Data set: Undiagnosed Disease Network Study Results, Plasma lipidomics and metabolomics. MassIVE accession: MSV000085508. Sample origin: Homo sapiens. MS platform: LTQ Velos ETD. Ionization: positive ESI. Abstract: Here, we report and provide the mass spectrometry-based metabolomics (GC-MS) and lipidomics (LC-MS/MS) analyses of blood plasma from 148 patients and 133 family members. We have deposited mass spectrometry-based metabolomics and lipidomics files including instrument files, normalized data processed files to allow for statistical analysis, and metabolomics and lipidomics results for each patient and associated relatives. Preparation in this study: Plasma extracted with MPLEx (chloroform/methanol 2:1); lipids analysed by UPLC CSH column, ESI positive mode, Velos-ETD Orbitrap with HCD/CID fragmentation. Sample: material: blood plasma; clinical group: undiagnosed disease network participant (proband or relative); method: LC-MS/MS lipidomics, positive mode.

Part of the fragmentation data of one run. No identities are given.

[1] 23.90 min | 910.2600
strong (>30%): 355.062 357.093 429.066 430.089 431.073 432.072 433.054
medium (5-30%): 267.034 281.068 283.049 341.031 342.035 343.020 344.037 356.089 358.064 359.041 505.097

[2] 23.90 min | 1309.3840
strong (>30%): 502.951 1260.855 1275.124
medium (5-30%): 280.985 329.008 354.997 356.015 357.103 428.993 430.025 430.950 505.259 817.291 841.027 993.317 1221.587 1261.597 1274.326

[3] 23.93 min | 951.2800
strong (>30%): 467.294 491.390 493.299 575.499 613.483 795.612 801.705 851.598 862.693 869.616 883.739 891.529 915.643 932.760
medium (5-30%): 269.166 770.759 820.676 821.531

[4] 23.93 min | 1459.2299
strong (>30%): 1234.894 1247.996 1249.090 1262.151 1262.914 1280.796 1323.236 1337.008 1411.273 1425.246
medium (5-30%): 803.073 1115.044 1193.616 1267.990 1333.951 1338.559 1400.999 1427.165

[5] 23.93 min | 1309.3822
strong (>30%): 1220.920 1259.980 1274.085
medium (5-30%): 281.044 355.072 429.127 430.049 503.009 504.111 865.343 999.891 1012.817 1132.737 1223.857 1243.748 1250.156 1256.803 1258.742

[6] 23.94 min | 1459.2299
strong (>30%): 1321.992 1336.041
medium (5-30%): 1159.994 1234.064 1247.073 1248.083 1262.112 1321.340 1335.102 1351.168 1352.061 1410.109 1424.042 1426.095
weak (<5%): 1145.944 1174.047 1233.236

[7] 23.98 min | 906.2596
strong (>30%): 149.045 221.085 281.051 341.018 355.070 359.029 429.089
medium (5-30%): 147.066 207.033 225.043 239.095 266.999 285.010 299.062 326.966 344.977 400.985 415.037

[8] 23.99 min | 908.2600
strong (>30%): 147.066 149.045 207.033 221.085 225.043 281.051 341.018 342.019 343.017 355.070 356.071 357.068 359.029
medium (5-30%): 266.999 282.051 299.062 429.090 431.088

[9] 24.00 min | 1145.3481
strong (>30%): 355.082 373.062 429.099 445.071 1057.897
medium (5-30%): 297.184 339.322 360.017 371.146 372.049 431.388 446.879 504.133 519.195 766.532 1058.860 1115.793 1121.852

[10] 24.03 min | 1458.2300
strong (>30%): 1246.846 1320.806 1334.866 1408.901
medium (5-30%): 1144.893 1158.830 1172.891 1232.811 1260.994 1350.869 1423.096 1425.080

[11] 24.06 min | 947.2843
strong (>30%): 313.223 517.402 547.421 603.494 859.441 875.898 893.742 903.739 908.534 911.711 914.597 928.800 929.937 937.714
medium (5-30%): 504.936 629.434 886.702 942.454

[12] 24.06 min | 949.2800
strong (>30%): 665.443 719.208 849.783 860.746 890.723 911.818 912.716 913.822 931.549
medium (5-30%): 355.289 517.325 637.357 888.734 899.566 905.652 906.701 909.787 934.766
